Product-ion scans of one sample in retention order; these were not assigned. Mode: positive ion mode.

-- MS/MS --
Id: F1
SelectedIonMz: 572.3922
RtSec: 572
|| MZ || INTENSITY ||
|| 120.0653 || 5 ||
|| 138.1006 || 4 ||
|| 233.1771 || 5 ||
|| 244.1740 || 6 ||
|| 247.1682 || 4 ||
|| 283.2578 || 5 ||
|| 312.3242 || 5 ||
|| 523.4180 || 4 ||
|| 551.5132 || 5 ||
|| 569.5591 || 5 ||
|| 570.3149 || 8 ||
|| 570.3726 || 10 ||
|| 570.4213 || 8 ||
|| 572.3914 || 100 ||

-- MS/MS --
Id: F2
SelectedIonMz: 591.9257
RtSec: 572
|| MZ || INTENSITY ||
|| 199.9595 || 24 ||
|| 227.2003 || 100 ||
|| 228.2018 || 38 ||
|| 255.2307 || 55 ||
|| 280.2668 || 41 ||
|| 283.2613 || 48 ||
|| 310.3084 || 37 ||
|| 345.2373 || 33 ||
|| 588.3702 || 36 ||
|| 588.5472 || 32 ||
|| 588.8873 || 44 ||
|| 589.3716 || 45 ||
|| 590.3984 || 32 ||
|| 591.9218 || 27 ||

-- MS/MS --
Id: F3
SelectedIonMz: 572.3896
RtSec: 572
|| MZ || INTENSITY ||
|| 101.0711 || 8 ||
|| 115.0791 || 6 ||
|| 123.1180 || 5 ||
|| 256.2280 || 6 ||
|| 261.2447 || 6 ||
|| 331.9760 || 7 ||
|| 553.4390 || 9 ||
|| 554.4373 || 5 ||
|| 569.4237 || 7 ||
|| 569.5797 || 6 ||
|| 570.3040 || 7 ||
|| 570.4173 || 15 ||
|| 570.4675 || 10 ||
|| 572.3871 || 100 ||

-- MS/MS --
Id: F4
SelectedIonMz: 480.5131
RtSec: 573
|| MZ || INTENSITY ||
|| 80.9467 || 4 ||
|| 98.9851 || 24 ||
|| 104.0088 || 6 ||
|| 167.1357 || 5 ||
|| 168.0741 || 4 ||
|| 170.0312 || 5 ||
|| 199.1740 || 6 ||
|| 267.1826 || 10 ||
|| 298.3051 || 7 ||
|| 311.1350 || 9 ||
|| 311.1678 || 6 ||
|| 414.2148 || 6 ||
|| 442.0446 || 4 ||
|| 480.5168 || 100 ||

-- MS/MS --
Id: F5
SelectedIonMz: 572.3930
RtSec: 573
|| MZ || INTENSITY ||
|| 123.0532 || 4 ||
|| 133.0983 || 3 ||
|| 193.1245 || 4 ||
|| 255.2279 || 5 ||
|| 281.9186 || 4 ||
|| 323.2082 || 3 ||
|| 425.3134 || 3 ||
|| 444.2864 || 4 ||
|| 507.1355 || 4 ||
|| 553.4061 || 6 ||
|| 570.2647 || 4 ||
|| 570.4151 || 6 ||
|| 570.4688 || 4 ||
|| 572.3904 || 100 ||

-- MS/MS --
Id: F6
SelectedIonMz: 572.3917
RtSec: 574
|| MZ || INTENSITY ||
|| 83.0614 || 5 ||
|| 133.0845 || 10 ||
|| 145.0919 || 6 ||
|| 227.2023 || 8 ||
|| 293.7054 || 5 ||
|| 553.4343 || 5 ||
|| 569.3185 || 6 ||
|| 569.3845 || 5 ||
|| 569.4503 || 6 ||
|| 569.9094 || 5 ||
|| 570.4149 || 14 ||
|| 570.4497 || 15 ||
|| 570.5672 || 7 ||
|| 572.3906 || 100 ||

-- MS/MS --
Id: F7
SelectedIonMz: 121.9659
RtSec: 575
|| MZ || INTENSITY ||
|| 118.9320 || 6 ||
|| 121.9654 || 100 ||

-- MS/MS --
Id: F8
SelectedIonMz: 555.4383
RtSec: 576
|| MZ || INTENSITY ||
|| 84.0437 || 9 ||
|| 87.0438 || 18 ||
|| 133.0949 || 10 ||
|| 170.0517 || 9 ||
|| 185.1896 || 11 ||
|| 191.0277 || 9 ||
|| 216.9875 || 9 ||
|| 236.0288 || 9 ||
|| 312.2487 || 16 ||
|| 369.2979 || 12 ||
|| 510.4174 || 11 ||
|| 553.0526 || 11 ||
|| 553.2683 || 15 ||
|| 555.4431 || 100 ||

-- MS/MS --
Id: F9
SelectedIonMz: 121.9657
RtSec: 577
|| MZ || INTENSITY ||
|| 121.0501 || 13 ||
|| 121.9661 || 100 ||
|| 122.0695 || 20 ||
|| 122.0941 || 15 ||

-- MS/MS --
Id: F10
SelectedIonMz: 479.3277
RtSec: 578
|| MZ || INTENSITY ||
|| 98.9571 || 7 ||
|| 98.9836 || 26 ||
|| 124.9380 || 11 ||
|| 126.0230 || 4 ||
|| 189.0519 || 6 ||
|| 256.2573 || 11 ||
|| 283.2811 || 9 ||
|| 311.1360 || 7 ||
|| 423.4462 || 6 ||
|| 435.3609 || 4 ||
|| 465.3900 || 5 ||
|| 477.2997 || 5 ||
|| 477.4025 || 5 ||
|| 479.3255 || 100 ||

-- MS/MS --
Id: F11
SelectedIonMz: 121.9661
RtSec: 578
|| MZ || INTENSITY ||
|| 95.0642 || 4 ||
|| 121.9653 || 100 ||

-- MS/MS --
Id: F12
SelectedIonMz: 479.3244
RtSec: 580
|| MZ || INTENSITY ||
|| 98.9839 || 35 ||
|| 124.9322 || 7 ||
|| 147.0531 || 7 ||
|| 154.9911 || 7 ||
|| 157.9936 || 6 ||
|| 235.1232 || 7 ||
|| 281.3087 || 8 ||
|| 307.1046 || 7 ||
|| 310.1767 || 6 ||
|| 311.1337 || 14 ||
|| 344.0512 || 7 ||
|| 348.1879 || 7 ||
|| 431.3509 || 6 ||
|| 479.3242 || 100 ||

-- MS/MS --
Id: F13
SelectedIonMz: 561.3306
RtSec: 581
|| MZ || INTENSITY ||
|| 124.0848 || 18 ||
|| 125.0903 || 12 ||
|| 130.0591 || 9 ||
|| 155.0655 || 10 ||
|| 175.1353 || 9 ||
|| 282.2752 || 15 ||
|| 385.2425 || 10 ||
|| 452.2656 || 9 ||
|| 457.2855 || 16 ||
|| 513.3448 || 11 ||
|| 515.3249 || 17 ||
|| 558.5433 || 17 ||
|| 559.3928 || 100 ||
|| 559.5198 || 33 ||

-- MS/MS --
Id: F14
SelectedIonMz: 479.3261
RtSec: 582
|| MZ || INTENSITY ||
|| 87.0461 || 5 ||
|| 98.9850 || 35 ||
|| 157.1044 || 4 ||
|| 198.1988 || 3 ||
|| 200.0337 || 6 ||
|| 227.1364 || 3 ||
|| 236.0803 || 4 ||
|| 256.2976 || 9 ||
|| 267.1784 || 10 ||
|| 271.2798 || 3 ||
|| 311.1367 || 7 ||
|| 435.3605 || 5 ||
|| 437.0004 || 6 ||
|| 479.3244 || 100 ||

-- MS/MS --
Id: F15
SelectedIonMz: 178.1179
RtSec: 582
|| MZ || INTENSITY ||
|| 95.0614 || 5 ||
|| 95.0872 || 7 ||
|| 119.0476 || 25 ||
|| 135.0867 || 5 ||
|| 149.0816 || 7 ||
|| 178.1201 || 100 ||

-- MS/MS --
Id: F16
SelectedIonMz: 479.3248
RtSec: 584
|| MZ || INTENSITY ||
|| 98.9834 || 17 ||
|| 99.1188 || 4 ||
|| 100.9911 || 4 ||
|| 124.9328 || 7 ||
|| 127.1463 || 4 ||
|| 165.0549 || 4 ||
|| 207.1067 || 4 ||
|| 227.2000 || 5 ||
|| 228.2607 || 4 ||
|| 267.1640 || 9 ||
|| 311.1372 || 6 ||
|| 362.3279 || 5 ||
|| 477.2701 || 6 ||
|| 479.3206 || 100 ||

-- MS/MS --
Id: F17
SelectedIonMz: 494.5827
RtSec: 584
|| MZ || INTENSITY ||
|| 90.9815 || 15 ||
|| 98.9849 || 100 ||
|| 158.9588 || 28 ||
|| 165.0827 || 14 ||
|| 211.0389 || 12 ||
|| 271.3289 || 21 ||
|| 278.8125 || 12 ||
|| 341.2441 || 15 ||
|| 410.8487 || 20 ||
|| 419.9964 || 22 ||
|| 435.2322 || 12 ||
|| 457.3427 || 31 ||
|| 491.8941 || 13 ||
|| 492.5693 || 28 ||

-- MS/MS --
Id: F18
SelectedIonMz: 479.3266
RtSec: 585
|| MZ || INTENSITY ||
|| 98.9844 || 12 ||
|| 124.9369 || 11 ||
|| 211.0209 || 2 ||
|| 267.1749 || 3 ||
|| 287.0154 || 2 ||
|| 292.2226 || 2 ||
|| 310.3044 || 2 ||
|| 417.2250 || 3 ||
|| 431.3459 || 3 ||
|| 435.3329 || 3 ||
|| 436.3494 || 3 ||
|| 436.9944 || 3 ||
|| 477.3086 || 4 ||
|| 479.3235 || 100 ||

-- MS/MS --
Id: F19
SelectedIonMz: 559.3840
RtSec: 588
|| MZ || INTENSITY ||
|| 123.0518 || 7 ||
|| 124.0834 || 11 ||
|| 125.0923 || 7 ||
|| 126.1030 || 9 ||
|| 136.0487 || 8 ||
|| 158.9672 || 7 ||
|| 161.1131 || 7 ||
|| 226.9531 || 9 ||
|| 314.2739 || 9 ||
|| 457.2977 || 7 ||
|| 515.3104 || 15 ||
|| 521.4652 || 7 ||
|| 557.3463 || 10 ||
|| 559.3767 || 100 ||

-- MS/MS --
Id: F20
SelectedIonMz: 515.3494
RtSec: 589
|| MZ || INTENSITY ||
|| 98.9809 || 8 ||
|| 101.0755 || 21 ||
|| 127.9649 || 7 ||
|| 161.0022 || 8 ||
|| 190.8982 || 10 ||
|| 339.2142 || 9 ||
|| 370.0003 || 7 ||
|| 377.3422 || 13 ||
|| 385.0833 || 9 ||
|| 457.1768 || 7 ||
|| 459.3091 || 9 ||
|| 496.3966 || 13 ||
|| 512.5083 || 10 ||
|| 515.3540 || 100 ||

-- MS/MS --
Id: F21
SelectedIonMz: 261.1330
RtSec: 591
|| MZ || INTENSITY ||
|| 148.0108 || 8 ||
|| 174.0990 || 6 ||
|| 190.9001 || 7 ||
|| 221.1533 || 4 ||
|| 245.0993 || 9 ||
|| 245.1527 || 5 ||
|| 261.1304 || 100 ||

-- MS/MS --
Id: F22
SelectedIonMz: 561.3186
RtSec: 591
|| MZ || INTENSITY ||
|| 98.9879 || 8 ||
|| 125.0716 || 11 ||
|| 127.0690 || 9 ||
|| 226.9561 || 9 ||
|| 282.2778 || 14 ||
|| 310.3139 || 23 ||
|| 479.3139 || 8 ||
|| 515.3198 || 10 ||
|| 515.3964 || 9 ||
|| 517.0205 || 8 ||
|| 559.2887 || 8 ||
|| 559.3796 || 100 ||
|| 559.5148 || 61 ||
|| 561.3245 || 83 ||

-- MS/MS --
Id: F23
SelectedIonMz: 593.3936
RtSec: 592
|| MZ || INTENSITY ||
|| 99.0814 || 7 ||
|| 105.0052 || 7 ||
|| 266.9881 || 10 ||
|| 309.8667 || 10 ||
|| 311.2917 || 11 ||
|| 352.7461 || 7 ||
|| 572.4130 || 8 ||
|| 590.3584 || 7 ||
|| 590.4133 || 9 ||
|| 591.3724 || 22 ||
|| 591.4467 || 8 ||
|| 591.4783 || 12 ||
|| 591.6962 || 9 ||
|| 593.3961 || 100 ||

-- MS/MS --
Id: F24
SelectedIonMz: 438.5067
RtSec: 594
|| MZ || INTENSITY ||
|| 98.9847 || 35 ||
|| 116.9972 || 5 ||
|| 149.9366 || 3 ||
|| 158.9619 || 3 ||
|| 212.0775 || 3 ||
|| 233.0176 || 3 ||
|| 267.9842 || 3 ||
|| 270.3091 || 3 ||
|| 320.1913 || 3 ||
|| 321.1658 || 4 ||
|| 379.2162 || 3 ||
|| 381.1967 || 3 ||
|| 436.3700 || 3 ||
|| 438.5056 || 100 ||

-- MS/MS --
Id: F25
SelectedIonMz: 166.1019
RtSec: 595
|| MZ || INTENSITY ||
|| 81.0445 || 4 ||
|| 83.0622 || 5 ||
|| 84.0476 || 18 ||
|| 124.0858 || 100 ||
|| 125.0719 || 9 ||
|| 125.0897 || 10 ||
|| 148.0863 || 23 ||
|| 149.0920 || 5 ||

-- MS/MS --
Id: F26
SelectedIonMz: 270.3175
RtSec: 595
|| MZ || INTENSITY ||
|| 85.1034 || 6 ||
|| 86.1079 || 4 ||
|| 99.1173 || 2 ||
|| 135.0035 || 4 ||
|| 170.0693 || 3 ||
|| 222.9990 || 2 ||
|| 226.0728 || 3 ||
|| 230.1006 || 3 ||
|| 230.1403 || 5 ||
|| 237.0908 || 2 ||
|| 254.2485 || 3 ||
|| 255.1656 || 2 ||
|| 268.2610 || 3 ||
|| 270.3135 || 100 ||

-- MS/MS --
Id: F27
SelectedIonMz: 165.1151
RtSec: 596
|| MZ || INTENSITY ||
|| 84.0441 || 19 ||
|| 107.0585 || 5 ||
|| 123.0814 || 7 ||
|| 124.0843 || 39 ||
|| 124.1063 || 11 ||
|| 125.0691 || 17 ||
|| 148.0864 || 9 ||
|| 149.0795 || 6 ||
|| 165.1133 || 100 ||

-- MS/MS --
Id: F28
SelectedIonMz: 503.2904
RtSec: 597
|| MZ || INTENSITY ||
|| 132.0162 || 26 ||
|| 184.8841 || 21 ||
|| 201.9746 || 42 ||
|| 213.0583 || 31 ||
|| 325.1904 || 23 ||
|| 435.1955 || 21 ||
|| 437.2025 || 31 ||
|| 450.3091 || 21 ||
|| 457.2742 || 76 ||
|| 461.2533 || 21 ||
|| 479.8164 || 22 ||
|| 500.3470 || 22 ||
|| 501.3360 || 100 ||
|| 501.3757 || 31 ||

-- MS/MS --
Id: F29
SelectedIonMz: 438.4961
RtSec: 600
|| MZ || INTENSITY ||
|| 87.0460 || 11 ||
|| 98.9841 || 33 ||
|| 99.1202 || 4 ||
|| 104.0114 || 3 ||
|| 106.0632 || 5 ||
|| 123.1190 || 4 ||
|| 163.1512 || 5 ||
|| 194.1124 || 4 ||
|| 302.9513 || 2 ||
|| 377.7006 || 4 ||
|| 421.3674 || 3 ||
|| 434.5045 || 3 ||
|| 436.3851 || 3 ||
|| 438.5001 || 100 ||

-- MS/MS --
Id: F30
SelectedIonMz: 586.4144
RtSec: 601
|| MZ || INTENSITY ||
|| 115.0703 || 12 ||
|| 158.1268 || 20 ||
|| 177.1191 || 21 ||
|| 200.1042 || 9 ||
|| 247.1209 || 10 ||
|| 255.2328 || 14 ||
|| 293.7013 || 9 ||
|| 416.1967 || 10 ||
|| 582.8688 || 13 ||
|| 583.3824 || 14 ||
|| 583.9256 || 10 ||
|| 584.3854 || 10 ||
|| 584.4323 || 11 ||
|| 586.4091 || 100 ||

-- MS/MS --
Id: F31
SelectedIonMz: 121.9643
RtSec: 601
|| MZ || INTENSITY ||
|| 121.9666 || 100 ||
|| 122.0714 || 4 ||
|| 122.0948 || 3 ||

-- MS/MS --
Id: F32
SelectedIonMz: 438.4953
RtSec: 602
|| MZ || INTENSITY ||
|| 90.9756 || 3 ||
|| 95.0880 || 3 ||
|| 98.9839 || 39 ||
|| 116.9971 || 4 ||
|| 126.0269 || 5 ||
|| 148.0149 || 2 ||
|| 158.9576 || 3 ||
|| 161.1213 || 4 ||
|| 184.1974 || 3 ||
|| 279.0923 || 5 ||
|| 290.1331 || 5 ||
|| 379.2037 || 4 ||
|| 405.3254 || 3 ||
|| 438.5016 || 100 ||

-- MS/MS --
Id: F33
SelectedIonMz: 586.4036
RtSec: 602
|| MZ || INTENSITY ||
|| 157.1208 || 8 ||
|| 171.1344 || 11 ||
|| 212.2369 || 8 ||
|| 317.8540 || 11 ||
|| 330.0846 || 8 ||
|| 453.1031 || 9 ||
|| 456.8853 || 8 ||
|| 540.2875 || 8 ||
|| 567.3837 || 9 ||
|| 569.5799 || 10 ||
|| 582.8622 || 28 ||
|| 583.3666 || 12 ||
|| 583.8905 || 9 ||
|| 586.4055 || 100 ||

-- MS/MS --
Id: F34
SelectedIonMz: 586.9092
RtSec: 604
|| MZ || INTENSITY ||
|| 130.0661 || 18 ||
|| 227.2009 || 24 ||
|| 233.9926 || 15 ||
|| 236.1894 || 20 ||
|| 273.1772 || 15 ||
|| 283.2924 || 22 ||
|| 352.8707 || 15 ||
|| 423.1603 || 15 ||
|| 455.2844 || 15 ||
|| 516.1594 || 17 ||
|| 583.8815 || 32 ||
|| 584.4495 || 27 ||
|| 585.0540 || 17 ||
|| 586.9059 || 100 ||

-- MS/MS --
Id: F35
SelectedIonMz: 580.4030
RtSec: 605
|| MZ || INTENSITY ||
|| 212.0372 || 11 ||
|| 216.9242 || 14 ||
|| 282.2768 || 14 ||
|| 283.2773 || 10 ||
|| 284.0948 || 11 ||
|| 296.2975 || 10 ||
|| 324.3401 || 10 ||
|| 479.3214 || 11 ||
|| 494.9948 || 11 ||
|| 534.4034 || 13 ||
|| 562.3879 || 46 ||
|| 563.3849 || 14 ||
|| 577.3940 || 16 ||
|| 580.3957 || 100 ||

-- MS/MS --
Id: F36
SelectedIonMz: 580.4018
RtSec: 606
|| MZ || INTENSITY ||
|| 87.0467 || 6 ||
|| 200.1240 || 13 ||
|| 242.2686 || 7 ||
|| 273.1947 || 7 ||
|| 284.0922 || 7 ||
|| 296.0902 || 12 ||
|| 467.5092 || 6 ||
|| 493.3606 || 7 ||
|| 562.3777 || 11 ||
|| 562.3975 || 10 ||
|| 577.3922 || 7 ||
|| 577.8983 || 6 ||
|| 578.3965 || 6 ||
|| 580.4027 || 100 ||

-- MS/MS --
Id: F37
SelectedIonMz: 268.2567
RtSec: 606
|| MZ || INTENSITY ||
|| 85.1030 || 44 ||
|| 90.9699 || 44 ||
|| 101.0694 || 60 ||
|| 110.1065 || 70 ||
|| 126.1305 || 53 ||
|| 149.1913 || 65 ||
|| 208.1228 || 72 ||
|| 226.2538 || 100 ||
|| 227.2522 || 51 ||
|| 246.0477 || 53 ||

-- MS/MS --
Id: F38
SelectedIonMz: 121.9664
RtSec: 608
|| MZ || INTENSITY ||
|| 121.9654 || 100 ||
|| 122.0991 || 8 ||

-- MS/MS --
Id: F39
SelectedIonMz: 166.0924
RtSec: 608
|| MZ || INTENSITY ||
|| 84.0626 || 2 ||
|| 123.0902 || 4 ||
|| 124.0867 || 51 ||
|| 125.0815 || 13 ||
|| 147.0927 || 3 ||
|| 148.0845 || 5 ||
|| 149.0665 || 4 ||
|| 149.0813 || 3 ||
|| 163.1020 || 2 ||
|| 166.0955 || 100 ||

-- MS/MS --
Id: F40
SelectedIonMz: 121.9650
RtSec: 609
|| MZ || INTENSITY ||
|| 95.0639 || 3 ||
|| 98.9520 || 2 ||
|| 121.9657 || 100 ||

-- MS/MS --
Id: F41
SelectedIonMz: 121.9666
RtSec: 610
|| MZ || INTENSITY ||
|| 82.0678 || 2 ||
|| 121.9658 || 100 ||

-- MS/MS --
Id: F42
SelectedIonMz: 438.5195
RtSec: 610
|| MZ || INTENSITY ||
|| 98.9841 || 100 ||
|| 100.9886 || 11 ||
|| 113.1305 || 17 ||
|| 116.9948 || 20 ||
|| 133.0917 || 13 ||
|| 175.9517 || 12 ||
|| 178.9978 || 15 ||
|| 186.2185 || 13 ||
|| 242.2822 || 12 ||
|| 258.0070 || 15 ||
|| 295.0855 || 10 ||
|| 365.0809 || 11 ||
|| 379.1719 || 17 ||
|| 436.1088 || 15 ||

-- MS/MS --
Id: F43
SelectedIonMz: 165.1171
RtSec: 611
|| MZ || INTENSITY ||
|| 109.0705 || 5 ||
|| 120.0792 || 7 ||
|| 123.0887 || 7 ||
|| 124.0882 || 100 ||
|| 125.0840 || 9 ||
|| 135.0565 || 7 ||
|| 149.0809 || 10 ||

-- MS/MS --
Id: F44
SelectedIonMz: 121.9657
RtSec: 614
|| MZ || INTENSITY ||
|| 121.9658 || 100 ||
|| 122.0378 || 2 ||
|| 122.0738 || 1 ||
|| 122.0966 || 7 ||

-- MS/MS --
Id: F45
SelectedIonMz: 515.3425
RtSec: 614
|| MZ || INTENSITY ||
|| 89.0605 || 75 ||
|| 90.9781 || 100 ||
|| 165.1563 || 61 ||
|| 168.1395 || 75 ||
|| 179.1035 || 75 ||
|| 256.2549 || 89 ||
|| 283.1763 || 61 ||
|| 359.2132 || 100 ||
|| 399.9191 || 64 ||
|| 409.3856 || 79 ||
|| 413.2287 || 100 ||
|| 484.3803 || 86 ||
|| 498.9831 || 82 ||
|| 513.0862 || 75 ||

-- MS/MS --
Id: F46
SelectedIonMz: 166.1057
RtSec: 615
|| MZ || INTENSITY ||
|| 82.0412 || 5 ||
|| 83.0600 || 6 ||
|| 84.0425 || 3 ||
|| 120.0797 || 3 ||
|| 124.0869 || 100 ||
|| 125.0635 || 4 ||
|| 125.0881 || 3 ||
|| 151.0114 || 3 ||

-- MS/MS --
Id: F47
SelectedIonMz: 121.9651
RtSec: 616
|| MZ || INTENSITY ||
|| 103.9465 || 3 ||
|| 121.9671 || 100 ||

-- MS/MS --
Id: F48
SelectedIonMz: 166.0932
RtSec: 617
|| MZ || INTENSITY ||
|| 82.0658 || 3 ||
|| 83.0604 || 6 ||
|| 123.0754 || 3 ||
|| 124.0871 || 67 ||
|| 125.0800 || 8 ||
|| 148.0850 || 2 ||
|| 149.0719 || 2 ||
|| 149.0887 || 4 ||
|| 166.0969 || 100 ||

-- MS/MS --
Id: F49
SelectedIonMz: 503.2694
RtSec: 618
|| MZ || INTENSITY ||
|| 89.0628 || 44 ||
|| 190.0138 || 46 ||
|| 216.9249 || 39 ||
|| 296.9522 || 43 ||
|| 296.9932 || 43 ||
|| 352.2357 || 43 ||
|| 434.9964 || 61 ||
|| 438.2009 || 50 ||
|| 457.2799 || 39 ||
|| 482.9822 || 52 ||
|| 500.2618 || 43 ||
|| 501.3456 || 85 ||
|| 501.3864 || 100 ||
|| 501.6513 || 59 ||

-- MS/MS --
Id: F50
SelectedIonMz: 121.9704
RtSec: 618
|| MZ || INTENSITY ||
|| 98.9480 || 100 ||

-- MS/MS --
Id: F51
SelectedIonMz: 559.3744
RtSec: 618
|| MZ || INTENSITY ||
|| 80.9477 || 63 ||
|| 124.0882 || 56 ||
|| 128.9568 || 74 ||
|| 146.1051 || 93 ||
|| 271.1565 || 67 ||
|| 276.1569 || 76 ||
|| 411.2880 || 61 ||
|| 469.3182 || 91 ||
|| 477.0196 || 100 ||
|| 519.2682 || 76 ||
|| 536.6359 || 72 ||
|| 556.3705 || 89 ||
|| 557.3679 || 89 ||
|| 557.4363 || 89 ||

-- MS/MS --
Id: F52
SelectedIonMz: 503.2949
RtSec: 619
|| MZ || INTENSITY ||
|| 101.0751 || 26 ||
|| 121.0990 || 19 ||
|| 127.0758 || 27 ||
|| 297.3255 || 27 ||
|| 367.1127 || 20 ||
|| 368.9808 || 19 ||
|| 400.2379 || 20 ||
|| 437.1993 || 27 ||
|| 457.2744 || 32 ||
|| 458.2764 || 23 ||
|| 486.4265 || 26 ||
|| 501.3334 || 100 ||
|| 501.3820 || 25 ||
|| 501.4313 || 24 ||

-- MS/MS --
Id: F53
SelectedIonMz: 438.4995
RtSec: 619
|| MZ || INTENSITY ||
|| 85.1030 || 3 ||
|| 87.0460 || 4 ||
|| 98.9858 || 6 ||
|| 100.9903 || 3 ||
|| 147.0146 || 3 ||
|| 158.9668 || 3 ||
|| 177.1582 || 3 ||
|| 227.1956 || 3 ||
|| 258.9723 || 4 ||
|| 295.1104 || 3 ||
|| 368.9991 || 3 ||
|| 377.2635 || 3 ||
|| 379.2128 || 4 ||
|| 438.5039 || 100 ||

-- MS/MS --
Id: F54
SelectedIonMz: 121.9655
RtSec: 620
|| MZ || INTENSITY ||
|| 118.9466 || 5 ||
|| 121.9648 || 100 ||

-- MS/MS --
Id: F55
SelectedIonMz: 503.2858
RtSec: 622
|| MZ || INTENSITY ||
|| 162.9982 || 9 ||
|| 181.1530 || 7 ||
|| 219.0005 || 8 ||
|| 230.9851 || 7 ||
|| 254.0462 || 7 ||
|| 286.0041 || 7 ||
|| 320.8695 || 6 ||
|| 430.9915 || 6 ||
|| 434.9742 || 10 ||
|| 435.1674 || 5 ||
|| 457.2823 || 16 ||
|| 501.3213 || 9 ||
|| 501.3735 || 16 ||
|| 503.2830 || 100 ||

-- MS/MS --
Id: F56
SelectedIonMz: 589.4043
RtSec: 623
|| MZ || INTENSITY ||
|| 90.9767 || 15 ||
|| 117.0866 || 8 ||
|| 133.0884 || 10 ||
|| 245.1686 || 9 ||
|| 454.9644 || 10 ||
|| 527.0071 || 9 ||
|| 533.2921 || 13 ||
|| 539.2402 || 12 ||
|| 565.8932 || 11 ||
|| 587.3691 || 10 ||
|| 587.4259 || 34 ||
|| 587.4857 || 9 ||
|| 587.5466 || 51 ||
|| 589.4092 || 100 ||

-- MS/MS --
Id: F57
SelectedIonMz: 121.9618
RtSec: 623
|| MZ || INTENSITY ||
|| 103.9554 || 100 ||

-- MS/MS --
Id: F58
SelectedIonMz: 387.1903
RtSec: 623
|| MZ || INTENSITY ||
|| 95.0873 || 16 ||
|| 218.2518 || 33 ||
|| 273.0910 || 21 ||
|| 283.1454 || 41 ||
|| 301.0656 || 25 ||
|| 304.9695 || 21 ||
|| 313.1833 || 29 ||
|| 318.9897 || 14 ||
|| 341.1886 || 100 ||
|| 344.6742 || 21 ||
|| 354.2113 || 18 ||
|| 383.4321 || 16 ||
|| 385.2732 || 75 ||

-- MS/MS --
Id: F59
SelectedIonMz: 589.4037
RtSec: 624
|| MZ || INTENSITY ||
|| 173.1537 || 8 ||
|| 186.1005 || 8 ||
|| 230.9904 || 7 ||
|| 243.1745 || 6 ||
|| 253.1013 || 8 ||
|| 314.0533 || 7 ||
|| 373.9320 || 7 ||
|| 408.2765 || 7 ||
|| 501.3351 || 8 ||
|| 562.3868 || 8 ||
|| 586.4065 || 11 ||
|| 587.4138 || 45 ||
|| 587.5419 || 40 ||
|| 589.4070 || 100 ||

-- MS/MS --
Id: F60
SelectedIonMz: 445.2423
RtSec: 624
|| MZ || INTENSITY ||
|| 147.0115 || 5 ||
|| 206.8865 || 4 ||
|| 226.1349 || 4 ||
|| 226.9437 || 5 ||
|| 299.1343 || 7 ||
|| 359.9221 || 4 ||
|| 397.0129 || 4 ||
|| 400.2338 || 7 ||
|| 401.9524 || 5 ||
|| 443.2527 || 9 ||
|| 443.2956 || 30 ||
|| 443.3342 || 49 ||
|| 443.4024 || 5 ||
|| 445.2392 || 100 ||

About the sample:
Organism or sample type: Homo sapiens
MS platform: maXis
Study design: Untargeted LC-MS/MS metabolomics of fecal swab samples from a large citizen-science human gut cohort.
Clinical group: unhealthy (not otherwise specified)
Material: feces
Extract: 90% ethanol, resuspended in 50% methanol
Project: AmericanGut3K dataset
